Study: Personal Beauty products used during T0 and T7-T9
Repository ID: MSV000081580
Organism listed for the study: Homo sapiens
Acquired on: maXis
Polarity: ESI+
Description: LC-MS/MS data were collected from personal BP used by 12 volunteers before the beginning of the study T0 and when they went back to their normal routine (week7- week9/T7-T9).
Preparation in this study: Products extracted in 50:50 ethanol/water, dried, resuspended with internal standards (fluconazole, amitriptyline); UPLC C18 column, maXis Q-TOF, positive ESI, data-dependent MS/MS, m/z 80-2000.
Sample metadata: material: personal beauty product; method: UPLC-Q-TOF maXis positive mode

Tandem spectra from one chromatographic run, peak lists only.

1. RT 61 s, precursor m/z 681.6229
112.993:27 154.075:100 154.102:5 155.083:27 156.072:20 173.049:18 191.050:18 307.145:24 308.146:17 319.930:13 377.980:18 409.070:20 434.851:10 447.928:13 547.531:33 547.603:7 548.024:39 548.567:18 556.520:27 565.902:22 614.073:11 614.576:14 616.557:14

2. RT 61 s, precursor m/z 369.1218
130.974:17 146.063:20 148.992:18 187.007:22 188.015:21 189.017:42 193.036:24 203.000:16 205.013:19 207.035:63 207.060:18 208.033:44 235.029:29 235.060:13 236.052:16 237.031:13 250.972:16 254.057:32 313.061:13 321.126:20 321.810:14 322.124:16 323.113:100 323.156:26 323.209:17 324.117:42 325.110:16 326.319:17

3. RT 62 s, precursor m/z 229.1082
102.948:8 113.132:4 133.040:22 142.045:13 148.983:13 149.988:7 150.983:7 151.041:12 160.986:8 161.065:14 162.060:100 162.110:4 163.062:9 181.942:7 187.005:5 190.021:6 194.040:8 194.068:11 200.836:11 203.023:15 204.971:5 207.028:25 208.027:9

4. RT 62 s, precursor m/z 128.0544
105.038:100 106.861:22 109.101:18 114.042:62 115.048:27 123.015:11

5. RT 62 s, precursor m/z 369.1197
93.069:12 101.946:18 112.968:10 112.995:10 130.978:18 146.975:9 147.004:11 148.989:37 157.085:15 187.011:16 189.017:35 190.039:13 191.061:10 205.016:15 207.034:44 208.033:15 209.021:9 235.025:40 236.042:23 238.109:9 250.157:13 254.055:21 265.066:13 281.186:12 301.185:17 323.113:100 324.125:11 353.121:23

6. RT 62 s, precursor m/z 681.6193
114.043:15 134.057:20 154.074:100 173.048:15 206.862:11 209.087:11 299.927:19 301.941:15 302.971:16 307.136:14 308.142:15 316.978:13 321.924:13 361.902:11 380.073:14 408.937:17 448.913:17 453.004:14 505.045:15 547.526:36 548.028:15 548.539:15 556.534:17 568.060:18 568.534:17 569.554:13 574.818:13 614.556:13

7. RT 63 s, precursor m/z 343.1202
85.096:32 105.028:31 109.105:21 121.120:24 135.909:22 151.022:36 157.077:16 163.078:27 171.041:20 173.048:31 191.057:50 192.062:24 209.024:29 209.072:70 210.022:23 210.071:21 227.036:64 227.170:11 229.029:24 241.100:35 243.077:35 245.039:33 247.088:27 283.080:25 307.141:100 308.146:24 341.264:23 343.119:93

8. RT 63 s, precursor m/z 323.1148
100.973:12 129.967:17 130.980:18 145.966:16 147.004:12 148.990:24 149.959:13 158.004:14 163.978:13 187.003:11 188.010:28 189.016:41 205.013:23 205.020:18 206.028:14 206.942:13 207.032:88 208.045:15 219.060:15 220.046:21 222.018:12 222.039:13 248.068:15 264.229:13 265.068:24 278.086:18 289.214:12 323.114:100

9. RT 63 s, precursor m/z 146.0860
104.048:90 109.063:66 117.063:100

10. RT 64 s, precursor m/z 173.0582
96.032:18 105.037:45 114.042:50 116.046:13 125.053:26 131.975:11 133.020:11 134.061:25 154.018:14 154.076:100 154.845:5 155.105:11 173.062:22

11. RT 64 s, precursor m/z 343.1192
133.942:18 147.115:45 153.052:27 157.080:35 163.079:26 165.078:38 171.033:36 173.049:69 189.041:45 190.048:43 191.059:33 209.021:17 209.069:82 211.023:45 227.036:100 227.062:20 228.027:24 229.025:54 230.031:47 292.220:39 306.125:26 307.143:65 308.146:41 325.207:43 343.123:31

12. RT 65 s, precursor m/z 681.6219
105.044:22 114.042:29 127.046:24 154.075:100 173.053:24 182.146:15 195.047:17 221.122:24 232.920:17 250.249:12 257.008:19 307.142:16 346.936:19 421.107:25 431.954:20 472.945:15 545.624:18 547.516:58 548.012:21 548.530:15 556.535:18 557.046:14 568.075:14 594.197:14 606.966:26 614.584:28 615.069:16 655.557:16

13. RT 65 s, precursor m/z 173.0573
87.029:7 97.013:4 105.042:15 114.042:33 121.019:4 125.059:9 134.059:9 137.057:8 154.074:100 154.126:3 155.066:6 164.124:7

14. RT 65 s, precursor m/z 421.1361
85.106:45 157.077:39 189.044:30 191.067:25 193.057:28 199.843:44 208.036:35 211.067:62 240.931:28 241.037:44 248.973:32 256.935:33 261.046:36 262.049:28 286.994:67 287.039:38 288.042:28 305.054:100 306.056:22 306.999:43 307.044:30 307.138:15 308.136:23 367.182:32 377.030:38 391.235:28 397.211:22 421.139:21

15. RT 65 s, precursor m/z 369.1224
118.942:22 148.988:14 149.145:7 163.971:13 173.044:17 187.003:28 189.016:51 191.061:14 191.116:16 205.017:38 207.033:47 207.062:28 208.030:21 234.083:23 235.024:40 236.049:24 237.028:18 241.795:22 254.053:30 322.126:23 323.117:100 323.154:19 324.131:16 325.125:21 343.181:21 351.241:11

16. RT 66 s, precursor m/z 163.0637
112.974:59 121.026:51 123.042:53 128.966:57 130.981:95 131.980:43 133.039:100 142.045:68 146.977:22 148.970:61 148.988:55 160.946:46 163.061:71

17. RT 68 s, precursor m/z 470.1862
208.949:36 215.979:19 216.976:30 255.776:28 308.981:31 314.904:14 320.937:32 334.097:31 335.096:44 336.102:35 336.131:17 337.101:100 337.145:43 340.351:23 431.013:37

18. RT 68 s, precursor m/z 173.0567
87.027:11 96.030:5 96.997:9 105.037:14 114.050:12 125.052:23 134.057:11 135.069:15 154.076:100 156.134:11

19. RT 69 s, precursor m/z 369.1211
113.020:6 130.981:12 146.987:15 148.989:25 154.077:12 169.961:15 187.006:10 189.024:15 190.018:9 204.030:14 204.996:16 205.022:8 207.032:26 208.030:21 208.053:8 235.026:10 236.046:11 254.057:13 255.067:7 256.794:6 293.012:11 307.131:15 322.128:9 323.117:100 323.147:22 324.079:10 324.115:9 326.247:8

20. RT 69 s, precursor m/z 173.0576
87.035:7 96.033:38 105.038:41 109.105:4 115.853:11 116.045:14 125.056:13 134.058:14 144.154:6 154.051:14 154.075:100 154.126:3 170.070:10 171.033:11

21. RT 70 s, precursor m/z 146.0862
99.030:49 100.032:12 105.034:44 111.042:33 115.029:32 117.066:100 126.070:49 126.960:30 135.949:20

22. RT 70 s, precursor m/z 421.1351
111.120:26 146.092:65 157.090:53 173.050:38 189.038:28 193.060:100 195.920:45 209.098:20 215.021:51 236.917:18 240.043:42 241.034:61 242.043:38 250.003:32 252.903:30 257.323:22 259.041:35 269.248:39 284.916:28 286.983:33 287.007:46 287.041:66 288.032:35 305.051:90 306.045:19 328.060:15 375.029:34 421.136:41

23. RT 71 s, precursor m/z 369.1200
101.058:17 130.980:30 148.989:26 187.003:9 189.022:21 190.029:15 198.956:10 205.014:11 207.029:54 208.036:10 208.960:9 209.026:10 210.143:11 214.931:11 235.027:19 236.037:11 236.073:17 237.049:9 237.113:16 275.010:10 293.009:12 323.113:100 323.170:13 323.692:10 324.121:29 324.150:10 325.111:14 325.756:11

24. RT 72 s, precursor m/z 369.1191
104.089:31 130.977:21 146.982:27 148.989:20 157.080:32 163.030:21 187.003:35 189.024:65 191.020:31 205.016:100 205.041:46 206.014:19 207.033:60 209.032:14 221.018:41 235.027:22 235.063:21 236.043:26 238.038:14 254.046:25 255.055:20 265.069:16 301.130:15 321.093:24 323.112:65 324.114:28 325.108:38 333.000:23

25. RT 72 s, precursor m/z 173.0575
87.027:10 105.036:18 113.999:8 116.048:11 125.050:9 133.012:10 134.063:9 139.075:12 154.075:100 154.139:3 161.822:8 171.041:6 173.055:8

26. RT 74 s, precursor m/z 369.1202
89.117:25 118.940:28 130.980:25 189.025:39 191.022:15 205.029:27 207.030:65 208.033:20 217.146:22 221.010:14 234.038:30 235.021:44 236.053:25 237.024:12 241.134:19 253.039:20 254.051:19 255.061:23 299.676:12 303.037:17 312.120:18 321.130:21 322.795:12 323.002:10 323.115:100 323.146:30 324.124:36 325.114:22

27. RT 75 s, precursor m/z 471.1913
157.080:30 189.019:23 255.055:27 264.019:34 275.017:16 277.048:31 279.975:32 295.957:27 323.317:7 335.098:100 337.108:36 338.106:32 340.343:4 350.206:4 424.041:26 438.041:21 469.183:22

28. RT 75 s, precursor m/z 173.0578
87.029:6 95.061:4 96.032:6 104.999:6 105.039:22 114.043:24 115.009:8 116.049:7 125.051:9 126.091:5 133.012:6 134.061:12 135.093:5 154.075:100 154.870:3 173.057:9

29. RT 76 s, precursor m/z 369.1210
107.075:17 130.977:16 148.992:22 187.013:26 189.022:25 191.020:11 196.878:11 201.163:12 205.016:27 207.035:44 208.040:20 209.025:18 209.058:12 235.043:15 236.043:16 237.027:16 250.066:21 254.062:22 291.164:14 294.011:16 322.120:12 323.024:17 323.115:100 323.159:13 324.011:13 324.054:13 324.126:32 367.128:14

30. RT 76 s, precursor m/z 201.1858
89.057:50 144.964:25 183.172:47 201.182:100
